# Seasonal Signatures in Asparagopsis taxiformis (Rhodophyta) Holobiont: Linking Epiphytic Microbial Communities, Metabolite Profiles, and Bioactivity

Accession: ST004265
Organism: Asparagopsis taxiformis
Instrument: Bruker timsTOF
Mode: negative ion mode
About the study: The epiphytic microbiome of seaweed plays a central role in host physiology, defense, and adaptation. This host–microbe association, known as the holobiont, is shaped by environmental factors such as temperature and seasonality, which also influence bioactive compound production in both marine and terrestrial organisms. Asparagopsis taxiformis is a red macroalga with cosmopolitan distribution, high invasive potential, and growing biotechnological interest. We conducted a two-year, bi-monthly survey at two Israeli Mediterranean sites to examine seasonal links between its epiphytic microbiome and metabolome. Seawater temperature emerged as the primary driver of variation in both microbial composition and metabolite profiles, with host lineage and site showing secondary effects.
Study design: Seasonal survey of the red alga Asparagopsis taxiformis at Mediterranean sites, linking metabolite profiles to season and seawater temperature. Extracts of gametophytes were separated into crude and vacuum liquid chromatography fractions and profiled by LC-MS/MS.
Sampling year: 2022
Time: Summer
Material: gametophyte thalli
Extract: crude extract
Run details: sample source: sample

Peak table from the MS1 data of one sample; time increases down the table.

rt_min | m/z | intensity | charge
11.17 | 456.271 | 2.0e3 | -
11.17 | 536.295 | 1.9e3 | -
11.17 | 368.304 | 1.4e3 | -
11.19 | 405.037 | 2.3e3 | -
11.19 | 332.293 | 1.9e3 | -
11.19 | 666.303 | 1.8e3 | -
11.21 | 580.304 | 1.4e3 | -
11.21 | 775.559 | 1.2e3 | -
11.27 | 966.553 | 2.3e3 | 1
11.27 | 736.290 | 1.9e3 | -
11.29 | 1026.574 | 2.0e3 | -
11.37 | 1003.534 | 1.4e3 | -
11.52 | 570.243 | 1.6e3 | -
11.60 | 290.904 | 1.7e3 | -
11.64 | 316.890 | 2.3e3 | -
11.64 | 234.921 | 2.1e3 | -
11.66 | 174.954 | 2.2e3 | -
11.66 | 156.944 | 1.6e3 | -
11.68 | 496.282 | 2.2e3 | -
11.68 | 152.940 | 1.5e3 | -
11.68 | 300.876 | 1.2e3 | -
11.70 | 525.212 | 2.3e3 | -
11.70 | 640.304 | 2.2e3 | -
11.70 | 374.861 | 2.0e3 | -
11.70 | 298.879 | 1.8e3 | -
11.70 | 256.923 | 1.4e3 | -
11.70 | 261.060 | 1.3e3 | -
11.71 | 100.968 | 2.0e3 | -
11.71 | 134.895 | 1.9e3 | -
11.76 | 134.973 | 2.4e3 | -
11.76 | 702.331 | 1.7e3 | -
11.78 | 180.927 | 2.4e3 | -
11.78 | 119.947 | 2.3e3 | -
11.78 | 156.955 | 2.1e3 | -
11.78 | 276.875 | 1.7e3 | -
11.78 | 304.858 | 1.6e3 | -
11.78 | 130.952 | 1.5e3 | -
11.84 | 288.889 | 1.8e3 | -
11.84 | 410.823 | 1.6e3 | -
11.84 | 116.962 | 1.3e3 | -
11.87 | 248.896 | 2.0e3 | -
11.87 | 368.837 | 1.7e3 | -
11.89 | 354.860 | 2.3e3 | -
11.91 | 116.973 | 2.1e3 | -
11.93 | 498.820 | 1.8e3 | -
11.93 | 564.793 | 1.5e3 | -
11.97 | 101.981 | 1.2e3 | -
12.00 | 474.849 | 1.9e3 | -
12.02 | 608.794 | 1.3e3 | -
12.04 | 694.762 | 2.0e3 | -
12.04 | 702.750 | 1.3e3 | -
12.06 | 864.715 | 1.5e3 | -
12.06 | 946.665 | 1.1e3 | -
12.08 | 534.817 | 1.8e3 | -
12.08 | 331.895 | 1.7e3 | -
12.08 | 785.736 | 1.4e3 | -
12.10 | 567.803 | 2.3e3 | -
12.10 | 732.754 | 2.0e3 | -
12.10 | 428.854 | 1.9e3 | -
12.10 | 646.786 | 1.8e3 | -
12.10 | 648.769 | 1.7e3 | -
12.10 | 368.385 | 1.6e3 | -
12.10 | 715.756 | 1.5e3 | -
12.10 | 661.775 | 1.3e3 | -
12.10 | 714.757 | 1.2e3 | -
12.12 | 690.761 | 1.7e3 | -
12.12 | 654.788 | 1.5e3 | -
12.12 | 613.801 | 1.5e3 | -
12.12 | 740.741 | 1.4e3 | -
12.12 | 189.943 | 1.1e3 | -
12.14 | 652.789 | 1.9e3 | -
12.14 | 679.771 | 1.9e3 | -
12.14 | 376.891 | 1.8e3 | -
12.14 | 758.753 | 1.6e3 | -
12.14 | 588.797 | 1.5e3 | -
12.14 | 668.770 | 1.5e3 | -
12.14 | 116.960 | 1.3e3 | -
12.14 | 796.725 | 1.3e3 | -
12.14 | 707.770 | 1.2e3 | -
12.16 | 662.770 | 2.3e3 | -
12.16 | 779.731 | 1.8e3 | -
12.18 | 852.715 | 1.3e3 | -
12.19 | 482.872 | 2.2e3 | -
12.19 | 348.389 | 1.6e3 | -
12.19 | 613.300 | 1.6e3 | -
12.19 | 735.754 | 1.5e3 | -
12.21 | 791.742 | 1.8e3 | -
12.21 | 526.830 | 1.7e3 | -
12.21 | 351.891 | 1.6e3 | -
12.21 | 478.831 | 1.5e3 | -
12.21 | 458.911 | 1.3e3 | -
12.21 | 743.742 | 1.3e3 | -
12.23 | 178.963 | 2.1e3 | -
12.23 | 576.806 | 1.7e3 | -
12.23 | 682.771 | 1.6e3 | -
12.23 | 453.851 | 1.4e3 | -
12.24 | 626.789 | 1.7e3 | -
12.24 | 314.901 | 1.7e3 | -
12.26 | 580.813 | 2.3e3 | -
12.26 | 328.889 | 1.6e3 | -
12.28 | 573.808 | 1.7e3 | -
12.28 | 609.791 | 1.7e3 | -
12.28 | 768.737 | 1.7e3 | -
12.28 | 630.781 | 1.3e3 | -
12.30 | 142.996 | 2.3e3 | -
12.30 | 381.874 | 1.9e3 | -
12.30 | 629.789 | 1.9e3 | -
12.30 | 244.875 | 1.2e3 | -
12.30 | 361.881 | 1.2e3 | -
12.31 | 470.841 | 2.3e3 | -
12.31 | 246.943 | 2.2e3 | -
12.31 | 637.778 | 1.4e3 | -
12.31 | 449.845 | 1.3e3 | -
12.33 | 556.802 | 2.0e3 | -
12.33 | 564.793 | 1.8e3 | -
12.33 | 396.862 | 1.7e3 | -
12.35 | 184.968 | 1.4e3 | -
12.38 | 344.878 | 2.0e3 | -
12.38 | 397.861 | 1.8e3 | -
12.38 | 402.870 | 1.8e3 | -
12.38 | 520.824 | 1.5e3 | -
12.38 | 476.837 | 1.2e3 | -
12.40 | 195.906 | 1.9e3 | -
12.42 | 425.849 | 2.2e3 | -
12.42 | 670.760 | 1.5e3 | -
12.45 | 330.880 | 1.7e3 | -
12.45 | 372.866 | 1.5e3 | -
12.47 | 370.873 | 2.3e3 | -
12.47 | 528.806 | 1.3e3 | -
12.47 | 116.960 | 1.2e3 | -
12.47 | 376.867 | 1.2e3 | -
12.49 | 291.896 | 1.8e3 | -
12.49 | 523.822 | 1.7e3 | -
12.49 | 555.809 | 1.1e3 | -
12.50 | 436.843 | 2.3e3 | -
12.50 | 272.884 | 2.3e3 | -
12.52 | 204.971 | 2.1e3 | -
12.52 | 450.840 | 1.8e3 | -
12.52 | 596.786 | 1.6e3 | -
12.52 | 176.896 | 1.6e3 | -
12.62 | 311.894 | 1.5e3 | -
12.69 | 264.909 | 2.0e3 | -
12.71 | 224.916 | 1.7e3 | -
12.83 | 172.958 | 1.6e3 | -
12.91 | 260.893 | 1.3e3 | -
13.07 | 255.233 | 1.3e3 | -
13.09 | 201.026 | 1.4e3 | -
13.27 | 456.834 | 1.4e3 | -
13.39 | 142.996 | 1.4e3 | -
13.39 | 450.822 | 1.3e3 | -
13.45 | 116.951 | 1.3e3 | -
13.50 | 500.816 | 2.3e3 | -
13.50 | 606.780 | 1.4e3 | -
13.51 | 341.870 | 1.5e3 | -
13.51 | 528.803 | 1.4e3 | -
13.51 | 370.875 | 1.4e3 | -
13.51 | 436.842 | 1.4e3 | -
13.51 | 381.869 | 1.3e3 | -
13.51 | 520.815 | 1.3e3 | -
13.51 | 410.826 | 1.2e3 | -
13.51 | 134.973 | 1.2e3 | -
13.53 | 306.898 | 1.8e3 | -
13.53 | 450.841 | 1.7e3 | -
13.53 | 372.863 | 1.7e3 | -
13.53 | 246.931 | 1.5e3 | -
13.53 | 361.869 | 1.5e3 | -
13.53 | 414.850 | 1.3e3 | -
13.55 | 397.861 | 2.0e3 | -
13.55 | 467.833 | 1.3e3 | -
13.57 | 156.943 | 1.8e3 | -
13.57 | 425.845 | 1.6e3 | -
13.57 | 470.839 | 1.6e3 | -
13.58 | 311.893 | 2.1e3 | -
13.58 | 308.885 | 1.4e3 | -
13.62 | 401.870 | 1.2e3 | -
13.63 | 367.883 | 2.3e3 | -
13.63 | 142.996 | 1.4e3 | -
13.65 | 416.900 | 1.9e3 | -
13.67 | 522.807 | 1.5e3 | -
13.69 | 512.981 | 2.0e3 | -
13.69 | 262.908 | 1.7e3 | -
13.69 | 246.943 | 1.5e3 | -
13.69 | 343.064 | 1.4e3 | -
13.71 | 407.017 | 1.7e3 | -
13.71 | 578.952 | 1.6e3 | -
13.71 | 184.968 | 1.5e3 | -
13.73 | 472.989 | 1.7e3 | -
13.75 | 116.951 | 1.3e3 | -
13.79 | 450.821 | 1.3e3 | -
13.81 | 311.893 | 1.6e3 | -
13.81 | 397.860 | 1.6e3 | -
13.81 | 546.826 | 1.4e3 | -
13.83 | 458.829 | 1.7e3 | -
13.84 | 612.797 | 2.2e3 | -
13.84 | 556.796 | 1.2e3 | -
13.86 | 157.124 | 2.0e3 | -
13.95 | 328.170 | 2.2e3 | -
13.97 | 166.958 | 2.2e3 | -
13.97 | 138.911 | 1.6e3 | -
13.99 | 178.903 | 1.3e3 | -
